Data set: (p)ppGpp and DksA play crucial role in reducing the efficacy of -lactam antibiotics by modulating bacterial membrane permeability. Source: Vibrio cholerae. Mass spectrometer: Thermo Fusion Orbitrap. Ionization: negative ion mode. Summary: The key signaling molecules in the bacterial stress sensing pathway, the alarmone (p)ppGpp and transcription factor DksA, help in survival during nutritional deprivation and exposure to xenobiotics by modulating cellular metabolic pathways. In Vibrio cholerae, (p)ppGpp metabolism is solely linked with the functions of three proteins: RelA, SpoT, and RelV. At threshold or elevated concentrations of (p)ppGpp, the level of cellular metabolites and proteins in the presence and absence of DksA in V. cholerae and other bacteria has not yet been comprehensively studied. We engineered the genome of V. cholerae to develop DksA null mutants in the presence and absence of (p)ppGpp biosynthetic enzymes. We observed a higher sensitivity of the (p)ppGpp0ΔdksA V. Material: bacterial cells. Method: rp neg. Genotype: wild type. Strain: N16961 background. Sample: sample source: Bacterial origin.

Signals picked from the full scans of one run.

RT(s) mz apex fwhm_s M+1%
51 779.2082 9.0e3 7 -
51 124.8944 8.6e3 19 -
51 587.0302 7.2e3 16 -
53 799.2363 2.2e4 7 -
53 156.0068 2.0e4 7 -
53 221.8425 2.0e4 12 -
53 177.9126 1.5e4 11 -
54 192.9699 3.5e4 9 -
54 180.8996 2.6e4 19 -
54 164.9569 2.5e4 51 -
54 297.8500 2.4e4 9 -
54 224.9107 2.1e4 11 -
54 212.9548 2.0e4 9 -
54 310.9998 1.7e4 9 -
54 230.9912 1.6e4 11 -
54 122.8940 1.2e4 19 -
54 272.9323 1.0e4 9 -
54 256.8220 1.0e4 12 -
54 199.0377 9.9e3 14 -
54 261.8133 9.5e3 12 -
54 304.9918 9.4e3 7 -
54 267.0360 8.1e3 7 -
54 219.9072 7.6e3 7 -
54 182.9000 6.6e3 25 -
54 445.0216 6.3e3 7 -
54 166.9242 5.7e3 16 -
54 380.0155 4.3e3 16 -
56 222.9837 3.3e4 11 -
56 252.9732 2.9e4 11 -
56 216.9667 1.9e4 9 -
56 270.9108 1.7e4 7 -
56 299.9190 1.7e4 11 -
56 302.0495 1.7e4 7 -
56 132.9950 1.5e4 7 -
56 272.9079 1.3e4 7 -
56 281.9138 1.3e4 9 -
56 74.0246 1.3e4 18 -
56 224.9073 1.1e4 7 -
56 283.9028 1.0e4 12 -
56 236.9349 7.3e3 7 -
